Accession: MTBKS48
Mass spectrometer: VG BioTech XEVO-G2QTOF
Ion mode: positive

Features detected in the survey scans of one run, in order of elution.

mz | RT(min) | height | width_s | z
653.260 | 11.15 | 6.0e2 | 1 | -
636.250 | 11.15 | 3.9e2 | 1 | -
102.128 | 11.15 | 8.4e2 | 4 | -
1243.557 | 11.15 | 8.2e2 | 1 | -
599.421 | 11.15 | 6.7e2 | 1 | -
146.980 | 11.15 | 6.1e2 | 8 | -
459.309 | 11.15 | 3.5e2 | 1 | 1
669.248 | 11.15 | 3.9e2 | 1 | -
801.448 | 11.15 | 5.3e2 | 1 | 1
337.222 | 11.15 | 4.4e2 | 1 | -
265.257 | 11.15 | 3.2e2 | 1 | -
383.213 | 11.16 | 4.2e2 | 1 | -
466.404 | 11.16 | 5.6e2 | 2 | -
637.255 | 11.16 | 4.3e2 | 1 | -
338.343 | 11.16 | 5.1e2 | 2 | -
1240.491 | 11.16 | 4.2e2 | 1 | -
260.173 | 11.17 | 6.0e2 | 3 | -
383.227 | 11.17 | 4.0e2 | 1 | -
635.406 | 11.17 | 3.5e2 | 1 | -
547.368 | 11.17 | 3.4e2 | 1 | -
661.244 | 11.17 | 3.6e2 | 1 | -
801.471 | 11.17 | 3.2e2 | 2 | -
231.096 | 11.17 | 4.0e2 | 1 | -
287.166 | 11.17 | 7.2e2 | 2 | -
669.288 | 11.17 | 4.8e2 | 1 | -
601.420 | 11.18 | 5.7e2 | 1 | -
378.263 | 11.18 | 4.3e2 | 3 | -
266.251 | 11.18 | 3.5e2 | 1 | -
660.216 | 11.18 | 3.5e2 | 1 | -
547.359 | 11.18 | 3.3e2 | 1 | -
247.242 | 11.18 | 7.8e2 | 2 | -
196.064 | 11.18 | 3.9e2 | 1 | -
337.211 | 11.18 | 6.0e2 | 2 | -
661.400 | 11.18 | 5.4e2 | 1 | 1
616.390 | 11.18 | 4.6e2 | 1 | -
181.124 | 11.18 | 7.0e2 | 1 | -
235.147 | 11.18 | 3.6e2 | 1 | -
373.102 | 11.18 | 3.4e2 | 1 | -
407.260 | 11.18 | 3.3e2 | 1 | -
362.232 | 11.19 | 5.5e2 | 1 | -
223.062 | 11.19 | 3.4e2 | 1 | -
617.412 | 11.19 | 5.9e2 | 1 | -
372.098 | 11.19 | 5.4e2 | 1 | -
576.104 | 11.19 | 8.5e2 | 1 | -
661.411 | 11.19 | 6.0e2 | 2 | -
315.194 | 11.19 | 4.4e2 | 1 | -
577.101 | 11.19 | 5.3e2 | 1 | -
231.100 | 11.19 | 4.5e2 | 3 | -
383.223 | 11.19 | 4.4e2 | 1 | -
181.121 | 11.20 | 7.4e2 | 1 | -
205.103 | 11.20 | 4.1e2 | 1 | -
408.304 | 11.20 | 3.5e2 | 2 | -
129.068 | 11.20 | 4.6e2 | 1 | -
146.982 | 11.20 | 5.1e2 | 3 | -
503.331 | 11.20 | 3.7e2 | 0 | -
577.114 | 11.20 | 3.4e2 | 1 | -
263.145 | 11.20 | 3.2e2 | 2 | -
235.151 | 11.20 | 3.7e2 | 1 | -
171.151 | 11.20 | 3.7e2 | 1 | -
338.346 | 11.20 | 3.3e2 | 2 | -
383.216 | 11.20 | 5.0e2 | 1 | -
575.094 | 11.20 | 4.9e2 | 1 | -
337.215 | 11.20 | 3.8e2 | 1 | -
401.182 | 11.20 | 3.6e2 | 2 | -
661.403 | 11.21 | 7.2e2 | 1 | -
101.071 | 11.21 | 5.2e2 | 5 | -
601.430 | 11.21 | 5.6e2 | 1 | -
382.248 | 11.21 | 3.2e2 | 1 | -
623.248 | 11.21 | 4.2e2 | 1 | -
163.111 | 11.21 | 4.2e2 | 1 | -
378.271 | 11.21 | 3.2e2 | 1 | -
407.255 | 11.21 | 3.2e2 | 1 | -
381.240 | 11.21 | 8.6e2 | 1 | -
362.243 | 11.21 | 8.3e2 | 1 | -
287.158 | 11.21 | 3.9e2 | 1 | -
601.411 | 11.22 | 9.0e2 | 1 | 1
616.407 | 11.22 | 6.7e2 | 3 | -
181.123 | 11.22 | 6.7e2 | 2 | -
662.401 | 11.22 | 3.2e2 | 1 | -
608.263 | 11.22 | 5.4e2 | 2 | -
624.255 | 11.22 | 4.7e2 | 1 | -
401.188 | 11.22 | 5.5e2 | 1 | -
1186.555 | 11.22 | 5.3e2 | 1 | 1
801.454 | 11.23 | 3.9e2 | 1 | -
337.218 | 11.23 | 3.3e2 | 1 | -
637.258 | 11.23 | 8.7e2 | 1 | -
282.281 | 11.23 | 8.4e2 | 1 | -
401.193 | 11.23 | 4.9e2 | 2 | -
609.258 | 11.23 | 4.3e2 | 1 | -
609.278 | 11.23 | 3.3e2 | 1 | -
633.233 | 11.23 | 6.6e2 | 2 | -
641.265 | 11.23 | 6.0e2 | 2 | -
607.251 | 11.23 | 5.1e2 | 1 | -
459.310 | 11.23 | 3.2e2 | 1 | -
313.272 | 11.23 | 6.9e2 | 2 | -
1185.539 | 11.23 | 5.9e2 | 1 | -
407.257 | 11.23 | 3.2e2 | 1 | -
657.257 | 11.23 | 7.0e2 | 1 | -
662.417 | 11.23 | 5.0e2 | 1 | -
625.260 | 11.24 | 6.5e2 | 2 | -
801.438 | 11.24 | 4.4e2 | 1 | -
635.409 | 11.24 | 3.2e2 | 4 | -
600.395 | 11.24 | 5.2e2 | 1 | -
609.268 | 11.24 | 4.4e2 | 1 | -
170.096 | 11.25 | 3.4e2 | 1 | -
85.076 | 11.25 | 4.7e2 | 3 | -
622.280 | 11.25 | 3.2e2 | 1 | -
282.277 | 11.25 | 4.2e2 | 1 | -
104.108 | 11.25 | 4.3e2 | 1 | -
591.373 | 11.25 | 3.3e2 | 1 | -
595.269 | 11.26 | 8.6e2 | 1 | -
531.329 | 11.26 | 3.2e2 | 1 | -
466.407 | 11.26 | 3.5e2 | 2 | -
104.105 | 11.26 | 3.3e2 | 2 | -
337.213 | 11.27 | 4.2e2 | 2 | 1
450.377 | 11.27 | 3.4e2 | 1 | -
407.300 | 11.27 | 9.1e2 | 2 | 1
271.271 | 11.27 | 8.2e2 | 2 | -
146.979 | 11.27 | 5.1e2 | 3 | -
362.239 | 11.27 | 4.5e2 | 1 | -
400.190 | 11.27 | 6.0e2 | 1 | -
595.277 | 11.27 | 4.8e2 | 1 | -
622.271 | 11.28 | 3.5e2 | 2 | -
401.188 | 11.28 | 3.1e2 | 1 | -
693.457 | 11.28 | 3.2e2 | 2 | -
669.274 | 11.28 | 3.2e2 | 0 | -
480.283 | 11.28 | 3.6e2 | 1 | -
620.257 | 11.28 | 3.3e2 | 1 | -
615.412 | 11.29 | 6.9e2 | 1 | -
601.413 | 11.29 | 7.9e2 | 2 | -
299.193 | 11.29 | 3.4e2 | 1 | -
637.263 | 11.29 | 6.0e2 | 3 | 1
616.416 | 11.29 | 5.5e2 | 1 | -
259.171 | 11.29 | 7.8e2 | 1 | -
382.249 | 11.29 | 4.2e2 | 1 | -
400.190 | 11.30 | 4.7e2 | 0 | -
434.282 | 11.30 | 3.4e2 | 2 | -
616.402 | 11.30 | 7.5e2 | 2 | -
435.288 | 11.30 | 7.2e2 | 1 | 1
601.433 | 11.30 | 5.3e2 | 1 | -
315.199 | 11.30 | 5.2e2 | 1 | -
689.399 | 11.30 | 3.7e2 | 1 | -
182.126 | 11.30 | 3.2e2 | 1 | -
163.112 | 11.30 | 4.7e2 | 2 | -
467.279 | 11.30 | 6.0e2 | 2 | -
407.307 | 11.30 | 5.4e2 | 2 | 1
649.424 | 11.30 | 4.5e2 | 2 | -
299.705 | 11.30 | 4.4e2 | 2 | -
617.426 | 11.30 | 3.9e2 | 1 | 1
605.396 | 11.30 | 3.4e2 | 1 | -
408.257 | 11.30 | 3.2e2 | 1 | -
480.279 | 11.30 | 7.7e2 | 1 | 1
407.253 | 11.30 | 4.7e2 | 2 | -
400.203 | 11.30 | 4.7e2 | 1 | -
649.413 | 11.30 | 4.0e2 | 1 | -
643.396 | 11.30 | 3.9e2 | 1 | -
547.360 | 11.31 | 4.0e2 | 1 | -
459.309 | 11.31 | 3.7e2 | 1 | -
315.195 | 11.31 | 3.4e2 | 1 | -
594.275 | 11.31 | 7.9e2 | 1 | -
435.284 | 11.31 | 5.7e2 | 1 | -
382.243 | 11.31 | 4.2e2 | 3 | -
289.180 | 11.31 | 3.5e2 | 1 | -
299.204 | 11.31 | 6.7e2 | 2 | -
510.358 | 11.31 | 3.8e2 | 1 | -
663.410 | 11.31 | 3.6e2 | 2 | -
617.407 | 11.31 | 6.2e2 | 1 | -
338.347 | 11.31 | 6.5e2 | 1 | -
561.369 | 11.31 | 4.8e2 | 1 | -
407.260 | 11.31 | 4.0e2 | 3 | -
163.110 | 11.31 | 3.6e2 | 0 | -
637.281 | 11.31 | 3.2e2 | 2 | -
407.292 | 11.32 | 5.5e2 | 2 | -
101.072 | 11.32 | 3.6e2 | 1 | -
561.378 | 11.32 | 3.4e2 | 2 | -
400.207 | 11.32 | 3.7e2 | 1 | -
480.409 | 11.32 | 3.4e2 | 2 | -
473.323 | 11.32 | 5.4e2 | 2 | 1
429.300 | 11.32 | 7.2e2 | 2 | -
422.296 | 11.32 | 4.2e2 | 1 | -
517.347 | 11.32 | 3.5e2 | 2 | -
480.426 | 11.33 | 8.3e2 | 1 | -
259.167 | 11.33 | 7.3e2 | 1 | -
621.268 | 11.33 | 5.0e2 | 1 | -
510.348 | 11.33 | 4.5e2 | 1 | -
392.368 | 11.33 | 5.3e2 | 1 | -
146.984 | 11.33 | 3.3e2 | 1 | -
616.400 | 11.33 | 3.2e2 | 1 | -
429.293 | 11.33 | 7.1e2 | 2 | -
299.203 | 11.33 | 3.7e2 | 1 | -
101.070 | 11.33 | 4.2e2 | 2 | -
171.145 | 11.33 | 3.6e2 | 0 | -
401.189 | 11.33 | 3.2e2 | 2 | -
422.303 | 11.34 | 7.9e2 | 2 | -
391.344 | 11.34 | 6.0e2 | 1 | -
400.199 | 11.34 | 5.5e2 | 2 | -
385.271 | 11.34 | 5.3e2 | 1 | -
480.417 | 11.34 | 3.9e2 | 1 | -
171.149 | 11.34 | 3.7e2 | 1 | -
621.276 | 11.35 | 4.6e2 | 2 | -
